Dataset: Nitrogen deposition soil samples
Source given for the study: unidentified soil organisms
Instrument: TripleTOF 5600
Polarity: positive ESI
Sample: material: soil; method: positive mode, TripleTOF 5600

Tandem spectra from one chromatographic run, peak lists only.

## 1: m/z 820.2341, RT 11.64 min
m/z (Th)	height
80.051	1.00
122.097	0.07
195.040	0.05
339.295	0.06
386.338	0.07
401.365	0.20
667.603	0.68
685.648	0.17
735.296	0.27

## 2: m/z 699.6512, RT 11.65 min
m/z (Th)	height
382.300	0.22
384.320	0.18
400.310	0.20
401.348	0.25
417.387	0.23
620.519	0.36
663.567	0.35
663.595	1.00
681.598	0.53
681.625	0.51

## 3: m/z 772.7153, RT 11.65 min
m/z (Th)	height
384.321	0.51
401.355	0.26
414.359	0.22
473.457	0.22
665.586	0.25
695.618	0.29
695.649	0.50
713.644	0.33
737.684	1.00
755.703	0.67

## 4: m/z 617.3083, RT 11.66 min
m/z (Th)	height
45.035	0.02
89.061	0.05
617.307	1.00

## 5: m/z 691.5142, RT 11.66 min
m/z (Th)	height
110.036	0.01
151.062	1.00
606.543	0.01
618.538	0.01
673.674	0.02
691.517	0.72

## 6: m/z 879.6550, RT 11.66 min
m/z (Th)	height
116.968	0.15
195.037	1.00
667.630	0.26
667.671	0.16
685.591	0.07
685.620	0.29
701.603	0.09
794.577	0.10
861.679	0.08
879.664	0.50

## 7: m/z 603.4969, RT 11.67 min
m/z (Th)	height
80.051	0.19
121.065	0.24
177.130	1.00
207.098	0.31
263.157	0.35
263.174	0.12

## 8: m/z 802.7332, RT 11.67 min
m/z (Th)	height
102.128	0.37
622.558	0.23
640.567	0.18
665.640	0.30
666.579	0.20
667.600	0.24
667.638	0.14
685.625	0.14
703.615	0.63
802.744	1.00

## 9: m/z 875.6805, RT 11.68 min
m/z (Th)	height
116.969	0.03
195.032	0.23
381.382	0.08
578.532	0.06
645.627	1.00
663.646	0.17
681.644	0.81

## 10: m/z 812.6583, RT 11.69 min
m/z (Th)	height
245.233	0.27
263.237	0.35
337.272	0.42
355.280	0.30
384.333	0.20
499.331	0.19
499.340	0.19
552.527	1.00
713.634	0.18
812.660	0.36

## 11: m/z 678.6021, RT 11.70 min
m/z (Th)	height
93.069	0.04
291.225	0.18
660.515	0.27
660.568	0.48
661.415	0.21
661.455	0.11
678.592	1.00

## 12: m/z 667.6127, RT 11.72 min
m/z (Th)	height
105.070	0.12
131.087	0.05
366.360	0.11
383.390	0.20
384.323	0.24
386.344	0.53
401.347	0.10
403.367	0.21
649.647	1.00
664.611	0.05

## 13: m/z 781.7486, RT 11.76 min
m/z (Th)	height
382.394	0.15
645.620	0.13
645.644	0.18
646.603	0.28
646.638	0.89
664.639	0.19
681.650	0.18
682.644	1.00
723.586	0.83
723.613	0.58

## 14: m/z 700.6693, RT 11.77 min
m/z (Th)	height
358.308	0.23
384.323	0.32
386.343	0.23
401.351	0.33
403.367	0.12
641.588	0.42
664.587	0.09
665.593	1.00
683.598	0.22
700.663	0.46

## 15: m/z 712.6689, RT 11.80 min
m/z (Th)	height
384.323	0.33
386.341	0.48
401.348	0.17
403.369	0.22
645.633	0.17
649.640	0.17
667.607	1.00
667.667	0.27
695.596	0.17
712.666	0.61

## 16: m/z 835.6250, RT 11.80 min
m/z (Th)	height
116.969	0.07
134.978	0.05
195.036	1.00
384.337	0.04
386.349	0.04
575.533	0.04
641.598	0.03
685.626	0.08
723.585	0.06
835.629	0.65

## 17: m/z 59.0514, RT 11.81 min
m/z (Th)	height
41.040	0.01
42.015	0.20
43.020	1.00
53.004	0.04
59.050	0.06

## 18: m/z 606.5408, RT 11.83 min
m/z (Th)	height
87.045	0.02
177.132	0.07
178.130	0.03
208.107	0.06
352.255	0.04
588.580	0.11
606.533	1.00

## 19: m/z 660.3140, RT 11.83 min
m/z (Th)	height
105.070	0.24
358.311	0.30
359.313	0.63
360.310	0.58
387.342	0.45
405.372	0.24
581.580	0.31
642.574	0.42
643.571	0.38
643.603	1.00

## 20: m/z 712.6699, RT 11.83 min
m/z (Th)	height
384.331	0.17
386.338	0.26
401.345	0.29
401.368	0.14
403.362	0.43
649.653	0.46
667.606	1.00
667.636	0.49
694.593	0.16
712.676	0.41

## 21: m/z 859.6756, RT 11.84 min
m/z (Th)	height
158.156	0.07
195.033	0.33
195.039	0.51
386.344	0.41
647.646	1.00
647.669	0.40
665.624	0.95
665.662	0.81
680.610	0.55
723.580	0.28

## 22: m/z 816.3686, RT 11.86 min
m/z (Th)	height
133.063	0.03
262.253	0.04
280.266	0.04
298.271	0.08
356.350	0.06
618.579	0.24
636.592	0.92
654.602	1.00
798.633	0.07
816.363	0.17

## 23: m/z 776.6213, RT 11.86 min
m/z (Th)	height
327.289	0.66
355.325	0.15
579.546	1.00
663.581	0.11
665.583	0.40
667.602	0.44
667.617	0.11
681.577	0.14
708.616	0.16
776.616	0.15

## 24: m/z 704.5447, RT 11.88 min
m/z (Th)	height
164.093	0.14
385.323	0.04
386.334	0.03
402.358	0.02
667.605	0.02
668.598	0.09
669.597	0.02
669.623	0.06
687.635	0.02
704.544	1.00

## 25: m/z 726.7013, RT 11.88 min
m/z (Th)	height
381.380	0.32
384.323	0.10
386.341	0.09
645.626	1.00
663.645	0.25
667.602	0.28
681.646	0.68
704.546	0.17
704.606	0.09
704.629	0.10

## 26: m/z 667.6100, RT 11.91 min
m/z (Th)	height
382.393	0.22
383.391	0.45
384.332	0.43
386.345	0.99
401.355	0.53
403.371	0.40
622.626	0.32
649.625	0.22
649.649	0.99
667.614	1.00

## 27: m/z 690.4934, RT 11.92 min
m/z (Th)	height
107.056	0.11
164.093	0.20
312.333	0.19
593.541	0.06
593.580	1.00
605.497	0.29
611.543	0.39
611.587	0.26
632.547	0.13
632.575	0.13

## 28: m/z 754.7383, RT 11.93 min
m/z (Th)	height
381.377	0.24
645.627	0.99
663.615	0.23
663.649	0.23
681.619	0.16
681.641	1.00
705.517	0.36
705.600	0.36
705.643	0.32
754.743	0.23

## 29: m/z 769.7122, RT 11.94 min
m/z (Th)	height
384.323	0.28
386.348	0.09
401.359	0.24
470.421	0.14
470.454	0.10
487.467	0.14
682.664	0.21
683.602	0.05
751.707	1.00
769.722	0.33

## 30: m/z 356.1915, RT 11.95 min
m/z (Th)	height
45.039	0.20
73.030	1.00
87.048	0.17
89.060	0.67
113.095	0.19
133.085	0.14
161.092	0.27
266.996	0.15
283.181	0.58
311.166	0.53

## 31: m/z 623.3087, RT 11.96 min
m/z (Th)	height
246.142	0.02
309.299	0.03
360.320	0.03
429.208	0.03
587.554	0.09
588.474	0.24
605.526	0.03
605.553	0.10
606.468	0.08
623.307	1.00

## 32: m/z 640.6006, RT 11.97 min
m/z (Th)	height
280.258	0.11
339.284	0.18
340.294	0.32
341.287	0.21
341.310	0.17
604.581	0.21
605.522	0.11
605.553	0.28
622.445	0.09
622.572	1.00

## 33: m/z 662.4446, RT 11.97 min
m/z (Th)	height
147.117	0.08
235.050	0.12
291.112	0.05
311.071	0.06
347.184	0.20
360.324	0.07
441.304	0.08
647.452	1.00
647.492	0.37
662.452	0.52

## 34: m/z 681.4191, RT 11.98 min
m/z (Th)	height
100.113	0.04
364.356	0.10
381.384	0.38
645.626	1.00
663.637	0.28
681.417	0.10

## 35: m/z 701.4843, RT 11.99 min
m/z (Th)	height
105.070	0.02
117.070	0.02
131.086	0.02
355.299	0.07
367.298	0.03
384.324	0.48
401.351	0.39
665.594	1.00
666.604	0.01
683.606	0.21

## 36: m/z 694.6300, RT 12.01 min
m/z (Th)	height
366.378	0.25
649.629	0.47
649.659	0.40
658.578	0.34
659.505	0.27
676.601	0.71
676.637	0.41
676.674	0.54
677.524	0.72
694.632	1.00

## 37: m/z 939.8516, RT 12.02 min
m/z (Th)	height
358.307	0.18
375.336	0.15
384.322	0.16
401.345	0.14
639.578	1.00
665.569	0.05
665.598	0.03
921.807	0.09
921.840	0.15
939.845	0.80

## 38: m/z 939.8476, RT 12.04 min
m/z (Th)	height
355.301	0.03
358.313	0.15
375.338	0.10
384.324	0.16
401.355	0.17
639.580	1.00
640.576	0.03
921.813	0.08
921.842	0.11
921.872	0.06

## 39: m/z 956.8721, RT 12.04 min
m/z (Th)	height
358.311	0.11
375.341	0.10
384.325	0.12
401.350	0.12
401.376	0.02
639.580	1.00
665.606	0.02
921.827	0.19
939.834	0.93
940.848	0.02

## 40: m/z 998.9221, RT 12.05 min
m/z (Th)	height
358.309	0.16
375.336	0.12
384.324	0.07
401.353	0.17
639.576	1.00
921.801	0.08
921.840	0.09
939.853	0.68
981.861	0.09
998.910	0.46

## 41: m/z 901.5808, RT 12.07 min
m/z (Th)	height
531.253	0.10
559.215	0.10
591.243	0.30
591.267	0.35
616.554	0.05
616.580	0.08
623.263	0.05
623.286	0.30
707.598	0.14
901.568	1.00

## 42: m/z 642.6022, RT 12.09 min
m/z (Th)	height
80.051	0.14
163.071	0.12
276.232	0.15
280.295	0.41
298.314	0.48
360.321	0.79
386.341	0.18
563.472	0.73
610.593	0.30
624.586	1.00

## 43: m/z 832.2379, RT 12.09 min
m/z (Th)	height
207.033	0.04
221.085	0.13
266.997	0.08
281.049	0.30
341.021	0.13
355.071	0.74
415.036	0.12
429.085	0.07
503.107	0.08
832.238	1.00

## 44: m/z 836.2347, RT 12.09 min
m/z (Th)	height
221.082	0.12
266.997	0.10
281.050	0.17
283.051	0.08
343.015	0.06
355.065	0.16
357.068	0.25
358.066	0.08
665.598	0.08
836.230	1.00

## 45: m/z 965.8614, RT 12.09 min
m/z (Th)	height
384.322	0.29
401.338	0.09
401.363	0.14
620.622	0.17
620.664	0.09
646.606	0.09
646.630	0.23
647.636	0.15
665.559	0.29
665.600	1.00

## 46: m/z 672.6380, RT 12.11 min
m/z (Th)	height
105.073	0.15
358.322	0.21
372.327	1.00
386.338	0.42
389.350	0.54
400.362	0.15
403.367	0.49
654.610	0.26
655.589	0.42
655.619	0.69

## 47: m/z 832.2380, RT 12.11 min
m/z (Th)	height
207.033	0.04
221.085	0.15
266.999	0.06
281.052	0.23
341.018	0.10
355.069	0.70
415.039	0.08
429.088	0.09
503.106	0.07
832.237	1.00

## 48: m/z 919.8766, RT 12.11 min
m/z (Th)	height
281.049	0.03
355.058	0.03
355.370	0.07
364.355	0.02
381.384	0.07
619.609	0.89
832.253	0.02
901.864	0.14
901.910	0.03
919.873	1.00

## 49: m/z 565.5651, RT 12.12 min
m/z (Th)	height
281.295	0.20
282.278	0.96
299.287	0.02
299.308	0.15
309.322	0.23
310.311	0.54
327.334	0.29
547.536	0.06
565.557	1.00

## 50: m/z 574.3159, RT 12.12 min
m/z (Th)	height
73.032	0.32
83.089	0.23
89.061	0.27
100.116	1.00
133.086	0.07
209.117	0.18
247.200	0.49
310.303	0.16
557.414	0.15
574.324	0.60

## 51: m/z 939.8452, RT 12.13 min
m/z (Th)	height
358.314	0.17
375.336	0.12
384.324	0.20
401.351	0.18
639.575	1.00
665.587	0.06
921.781	0.02
921.807	0.06
921.840	0.09
939.849	0.50

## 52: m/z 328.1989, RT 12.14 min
m/z (Th)	height
45.035	0.03
45.039	0.13
73.031	1.00
89.058	0.16
98.982	0.09
133.086	0.43
177.109	0.56
283.170	0.55

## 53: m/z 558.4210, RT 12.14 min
m/z (Th)	height
89.057	0.14
89.063	0.14
112.108	0.05
117.090	0.36
133.086	0.64
299.257	0.52
439.416	0.42
541.390	1.00
541.410	0.35

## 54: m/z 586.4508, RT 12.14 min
m/z (Th)	height
133.088	0.19
177.110	0.18
195.035	0.21
239.108	0.21
262.213	0.22
397.372	0.25
551.502	0.32
569.420	0.69
569.437	0.20
586.447	1.00

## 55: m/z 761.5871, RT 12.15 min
m/z (Th)	height
356.302	0.03
384.324	0.17
385.329	0.20
401.352	0.14
402.354	0.18
665.596	0.09
666.596	1.00
684.610	0.18
702.616	0.50
761.581	0.03

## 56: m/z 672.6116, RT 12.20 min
m/z (Th)	height
105.069	0.07
264.270	0.11
282.281	0.18
300.295	0.14
372.329	0.13
618.607	0.10
636.591	0.08
654.600	1.00
655.610	0.37
672.619	0.52

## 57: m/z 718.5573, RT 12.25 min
m/z (Th)	height
105.070	0.01
131.086	0.01
355.300	0.05
367.299	0.02
384.325	0.42
401.351	0.34
665.594	1.00
683.605	0.23
701.616	0.47
718.558	0.08

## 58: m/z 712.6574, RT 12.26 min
m/z (Th)	height
401.350	0.43
403.378	0.17
523.467	0.31
649.658	1.00
667.604	0.51
667.648	0.18
667.677	0.18
676.589	0.42
676.620	0.31
681.638	0.31

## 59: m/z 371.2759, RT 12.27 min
m/z (Th)	height
60.081	0.08
73.047	0.13
205.008	0.11
248.980	0.08
250.958	0.39
266.992	0.08
267.005	0.06
281.062	0.09
355.068	0.25
371.274	1.00

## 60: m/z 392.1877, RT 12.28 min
m/z (Th)	height
57.073	0.19
80.052	0.76
87.045	0.62
105.066	0.35
121.065	0.19
133.064	0.57
134.069	0.36
147.083	0.25
149.025	1.00
150.027	0.71

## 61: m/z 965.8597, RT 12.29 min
m/z (Th)	height
382.389	0.20
384.335	0.15
401.358	0.47
646.631	0.53
664.627	0.27
665.582	0.87
665.618	1.00
929.865	0.12
947.887	0.64
965.852	0.40

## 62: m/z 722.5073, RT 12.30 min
m/z (Th)	height
89.061	0.12
133.086	0.06
133.093	0.08
363.281	0.08
495.262	0.06
551.328	0.10
645.615	0.21
645.639	0.07
669.594	0.20
722.507	1.00

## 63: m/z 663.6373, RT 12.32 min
m/z (Th)	height
100.112	0.07
364.347	0.06
364.366	0.05
381.383	0.63
495.262	0.13
495.285	0.04
551.334	0.04
607.411	0.05
645.618	1.00
663.636	0.11

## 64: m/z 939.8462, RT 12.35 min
m/z (Th)	height
355.288	0.04
384.302	0.02
384.324	0.38
401.346	0.27
665.595	1.00
665.642	0.03
683.586	0.03
683.603	0.14
921.822	0.15
939.849	0.81

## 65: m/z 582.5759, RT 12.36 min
m/z (Th)	height
89.061	0.03
195.035	0.05
308.325	0.04
326.339	0.15
371.052	0.23
564.566	1.00
582.575	0.70

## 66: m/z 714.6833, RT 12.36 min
m/z (Th)	height
105.069	0.05
386.339	1.00
403.364	0.47
414.371	0.03
415.382	0.04
669.623	0.96
696.629	0.04
696.652	0.05
697.642	0.03
714.679	0.33

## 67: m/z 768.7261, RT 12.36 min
m/z (Th)	height
100.116	0.23
102.130	0.05
122.095	0.03
386.337	0.50
403.369	0.35
409.413	0.02
669.618	0.17
669.635	0.08
709.690	0.03
768.735	1.00

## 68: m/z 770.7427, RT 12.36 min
m/z (Th)	height
100.114	0.05
102.090	0.04
102.128	0.82
386.343	0.22
387.345	0.05
645.609	0.10
665.598	0.10
671.629	0.26
770.737	1.00

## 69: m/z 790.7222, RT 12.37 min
m/z (Th)	height
122.096	1.00
384.324	0.19
401.350	0.23
403.366	0.11
665.599	0.40
683.616	0.11
701.627	0.29
701.653	0.11
705.664	0.10
723.615	0.18

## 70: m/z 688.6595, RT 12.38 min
m/z (Th)	height
105.071	0.05
386.339	0.11
387.344	0.33
388.346	0.28
403.361	0.08
404.373	0.14
405.375	0.11
670.618	0.06
670.651	0.03
671.632	1.00

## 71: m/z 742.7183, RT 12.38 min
m/z (Th)	height
74.098	0.30
386.343	0.38
401.351	0.06
647.609	0.06
647.638	0.08
665.583	0.14
665.659	0.05
669.619	0.18
683.612	0.06
742.714	1.00

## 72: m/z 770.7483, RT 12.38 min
m/z (Th)	height
102.128	1.00
385.333	0.06
386.355	0.36
387.337	0.28
388.355	0.20
403.375	0.06
404.404	0.23
645.617	0.22
681.652	0.07
770.748	0.98

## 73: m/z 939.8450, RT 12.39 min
m/z (Th)	height
367.305	0.04
384.325	0.24
401.348	0.36
639.562	0.05
639.606	0.03
665.596	1.00
683.592	0.05
683.624	0.08
921.819	0.04
939.835	0.43

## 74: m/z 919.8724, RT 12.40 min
m/z (Th)	height
105.072	0.05
364.358	0.09
381.386	0.10
386.345	0.29
619.624	0.11
645.615	0.24
645.638	0.31
663.623	0.06
901.858	0.06
919.874	1.00

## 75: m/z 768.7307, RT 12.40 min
m/z (Th)	height
100.113	0.13
105.072	0.07
382.384	0.02
386.339	1.00
387.335	0.03
403.366	0.26
669.620	0.73
681.641	0.04
708.594	0.02
768.730	0.81

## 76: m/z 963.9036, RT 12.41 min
m/z (Th)	height
381.380	0.09
645.626	0.42
663.638	0.11
663.663	0.04
723.584	0.03
945.878	0.09
945.920	0.05
945.947	0.05
961.820	0.13
963.892	1.00

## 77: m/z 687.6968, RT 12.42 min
m/z (Th)	height
105.070	0.07
106.074	0.02
386.341	0.41
387.344	0.67
388.343	0.02
403.364	0.11
404.369	0.22
669.614	0.08
670.626	1.00
671.631	0.02

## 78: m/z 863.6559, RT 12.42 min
m/z (Th)	height
105.071	0.04
116.968	0.08
152.988	0.07
195.035	1.00
386.348	0.24
387.349	0.32
687.644	0.12
723.575	0.08
723.627	0.04
863.663	0.52

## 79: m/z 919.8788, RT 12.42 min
m/z (Th)	height
195.031	0.02
364.349	0.02
364.364	0.05
381.381	0.18
619.594	0.12
645.630	1.00
645.688	0.02
646.622	0.02
663.643	0.18
901.861	0.20

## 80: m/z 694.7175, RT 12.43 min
m/z (Th)	height
100.112	0.03
366.375	0.06
366.397	0.02
383.404	0.16
649.657	1.00
676.622	0.09
676.700	0.03
691.614	0.80
691.660	0.01
694.716	0.05

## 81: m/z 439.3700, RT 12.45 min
m/z (Th)	height
80.049	0.99
107.052	0.89
133.060	0.10
163.070	0.22
276.224	1.00
276.253	0.43
318.267	0.23
354.134	0.32
360.333	0.65

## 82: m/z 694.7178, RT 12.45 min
m/z (Th)	height
95.085	0.01
100.114	0.06
364.364	0.02
366.374	0.15
383.398	0.63
384.407	0.01
649.659	1.00
676.689	0.12

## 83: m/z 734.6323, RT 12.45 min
m/z (Th)	height
383.402	0.39
663.564	0.50
667.596	0.27
681.592	0.65
681.626	0.50
708.590	1.00
708.623	0.97
717.333	0.67
717.587	0.36
717.614	0.80

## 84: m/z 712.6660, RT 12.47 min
m/z (Th)	height
384.328	0.27
414.374	0.37
645.609	0.35
645.630	0.20
649.666	0.23
667.601	0.74
667.672	0.41
694.614	0.48
695.635	1.00
695.669	0.60

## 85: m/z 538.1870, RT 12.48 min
m/z (Th)	height
147.066	0.27
281.051	0.67
281.060	0.14
282.048	0.40
283.046	1.00
417.029	0.17
417.040	0.20
505.078	0.36
505.108	0.32
521.138	0.39

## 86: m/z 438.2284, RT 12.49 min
m/z (Th)	height
91.055	0.15
105.068	0.10
107.056	0.13
107.964	0.09
121.062	0.11
133.064	0.33
135.077	0.08
163.073	0.26
181.087	0.13
353.134	1.00

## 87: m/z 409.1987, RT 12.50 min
m/z (Th)	height
91.058	0.04
107.049	0.04
108.052	0.08
121.064	0.06
133.064	0.15
134.069	0.08
181.087	0.21
182.086	0.07
215.260	0.06
409.193	1.00

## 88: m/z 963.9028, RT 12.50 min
m/z (Th)	height
381.376	0.09
384.327	0.04
386.345	0.07
645.620	1.00
663.639	0.16
663.660	0.03
927.890	0.10
945.842	0.16
945.877	0.03
945.898	0.16

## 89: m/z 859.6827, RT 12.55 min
m/z (Th)	height
116.966	0.04
158.156	0.09
195.035	0.23
383.401	0.14
413.280	0.03
647.637	1.00
665.654	0.93
723.601	0.14
723.626	0.06
823.537	0.04

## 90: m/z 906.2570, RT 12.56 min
m/z (Th)	height
207.032	0.05
221.083	0.12
266.999	0.03
281.053	0.13
295.104	0.04
341.018	0.15
355.070	0.34
429.088	0.40
503.104	0.04
906.253	1.00

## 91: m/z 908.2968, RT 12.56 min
m/z (Th)	height
221.084	0.34
281.050	0.32
341.016	0.47
343.016	0.28
355.072	0.79
356.072	0.48
357.070	0.42
429.088	0.80
430.087	0.42
431.089	1.00

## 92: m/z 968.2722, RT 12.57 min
m/z (Th)	height
80.050	1.00
384.321	0.20
386.346	0.21
401.351	0.21
666.592	0.18
667.613	0.68
668.607	0.43
690.590	0.17
950.854	0.17
950.882	0.17

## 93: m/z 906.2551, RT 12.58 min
m/z (Th)	height
221.083	0.10
266.998	0.03
281.049	0.13
295.103	0.04
341.017	0.20
355.070	0.32
415.037	0.04
429.088	0.45
503.107	0.04
906.252	1.00

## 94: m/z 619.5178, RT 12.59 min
m/z (Th)	height
73.030	0.06
195.035	0.02
334.230	0.09
334.242	0.15
353.137	0.25
535.505	0.11
602.488	0.48
619.521	1.00

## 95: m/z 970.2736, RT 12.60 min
m/z (Th)	height
80.051	0.96
385.329	0.27
387.348	0.27
388.349	0.18
404.370	0.26
667.590	0.14
668.612	0.69
669.625	1.00
670.628	0.27
951.865	0.24

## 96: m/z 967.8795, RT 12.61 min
m/z (Th)	height
80.051	0.01
384.325	0.13
386.342	0.16
401.353	0.16
403.370	0.13
665.602	0.03
667.612	1.00
668.620	0.01
949.859	0.19
967.876	0.86

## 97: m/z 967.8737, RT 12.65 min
m/z (Th)	height
355.296	0.01
384.325	0.14
386.340	0.18
401.351	0.15
403.367	0.15
665.589	0.02
667.609	1.00
668.613	0.01
949.864	0.18
967.874	0.80

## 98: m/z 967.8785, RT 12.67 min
m/z (Th)	height
384.324	0.12
386.341	0.17
401.352	0.15
403.369	0.13
665.605	0.01
667.611	1.00
668.615	0.02
949.864	0.16
967.873	0.96

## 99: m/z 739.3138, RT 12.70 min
m/z (Th)	height
557.249	0.05
647.648	0.10
648.666	0.05
666.671	0.05
678.591	0.18
739.309	1.00

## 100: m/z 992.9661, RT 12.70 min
m/z (Th)	height
383.405	0.06
647.602	0.02
647.639	0.29
929.877	0.05
929.920	0.14
929.958	0.05
947.908	1.00

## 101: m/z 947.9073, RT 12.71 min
m/z (Th)	height
100.112	0.01
364.357	0.01
366.375	0.02
381.381	0.06
383.401	0.04
647.641	0.81
648.647	0.02
929.884	0.16
947.903	1.00

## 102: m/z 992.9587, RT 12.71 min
m/z (Th)	height
381.381	0.04
383.407	0.01
645.633	0.01
647.635	0.50
929.885	0.08
929.909	0.02
947.906	1.00
989.825	0.04
989.867	0.17
989.919	0.05

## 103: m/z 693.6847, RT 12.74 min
m/z (Th)	height
364.353	0.10
381.389	0.17
394.401	0.07
409.390	0.07
411.432	0.20
411.448	0.07
658.466	0.06
675.642	0.38
675.675	1.00
693.676	0.51

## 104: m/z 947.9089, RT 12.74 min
m/z (Th)	height
100.111	0.01
364.357	0.02
366.376	0.02
381.383	0.05
383.399	0.06
645.639	0.02
647.642	0.78
929.897	0.14
947.907	1.00

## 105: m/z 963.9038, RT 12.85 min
m/z (Th)	height
364.357	0.03
381.382	0.08
645.625	0.70
663.633	0.14
723.591	0.03
927.859	0.02
927.890	0.02
945.887	0.18
963.895	1.00

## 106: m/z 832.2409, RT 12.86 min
m/z (Th)	height
207.036	0.08
281.050	0.30
341.030	0.14
355.067	0.61
429.088	0.10
503.110	0.12
577.106	0.29
665.607	0.17
742.560	0.09
832.244	1.00

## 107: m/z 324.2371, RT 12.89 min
m/z (Th)	height
46.067	1.00
55.058	0.37
57.037	0.05
59.052	0.05
60.084	0.05
86.062	0.18
99.045	0.26

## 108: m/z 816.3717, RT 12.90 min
m/z (Th)	height
116.112	0.04
121.066	0.05
133.066	0.05
163.075	0.09
307.123	0.07
645.628	0.09
665.601	0.05
666.601	0.07
701.626	0.12
816.380	1.00

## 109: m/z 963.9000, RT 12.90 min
m/z (Th)	height
364.355	0.04
381.387	0.12
645.624	0.55
663.617	0.06
663.652	0.10
927.904	0.02
945.874	0.12
945.905	0.02
945.936	0.06
963.891	1.00

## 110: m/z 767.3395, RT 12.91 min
m/z (Th)	height
102.129	0.02
369.153	0.02
395.177	0.18
437.213	0.01
595.260	0.02
666.653	0.01
707.602	0.05
709.592	0.03
750.517	0.02
767.341	1.00

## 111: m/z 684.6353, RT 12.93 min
m/z (Th)	height
384.328	0.28
385.328	0.15
386.343	0.24
401.353	0.14
403.368	0.13
430.082	0.14
648.635	0.50
666.619	1.00
667.616	0.55
684.638	0.91

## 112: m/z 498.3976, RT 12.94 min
m/z (Th)	height
89.061	1.00
107.051	0.35
113.129	0.44
117.097	0.30
133.063	0.51
133.081	0.32
384.131	0.54
413.187	0.98
413.218	0.42
481.378	0.75

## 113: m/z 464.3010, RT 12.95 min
m/z (Th)	height
57.073	0.17
107.048	0.33
133.064	0.40
135.079	0.22
147.079	0.60
149.026	0.27
165.088	0.33
181.085	0.97
237.149	0.20
464.308	1.00

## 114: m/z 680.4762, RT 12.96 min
m/z (Th)	height
495.236	0.24
495.260	0.39
551.330	1.00
607.386	0.70
610.387	0.35
621.624	0.27
644.613	0.90
645.622	0.72
663.441	0.46
663.458	0.59

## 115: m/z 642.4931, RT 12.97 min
m/z (Th)	height
255.239	0.20
308.251	0.16
318.279	0.49
359.316	0.30
360.324	0.53
360.336	0.41
386.346	0.20
557.239	0.23
563.448	1.00
624.462	0.19

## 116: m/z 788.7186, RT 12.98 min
m/z (Th)	height
384.330	0.38
401.349	0.31
665.585	0.32
665.616	0.21
693.611	0.23
693.637	0.25
701.625	0.19
703.627	1.00
711.640	0.25
729.640	0.39

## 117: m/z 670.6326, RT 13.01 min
m/z (Th)	height
264.266	0.07
265.247	0.07
282.280	0.16
300.292	0.13
386.335	0.08
387.341	0.05
404.364	0.05
634.602	0.19
652.617	1.00
670.623	0.71

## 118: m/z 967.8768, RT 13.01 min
m/z (Th)	height
355.298	0.02
384.325	0.22
386.338	0.02
401.352	0.26
665.596	0.92
667.602	0.05
683.603	0.13
949.857	0.18
949.921	0.02
967.873	1.00
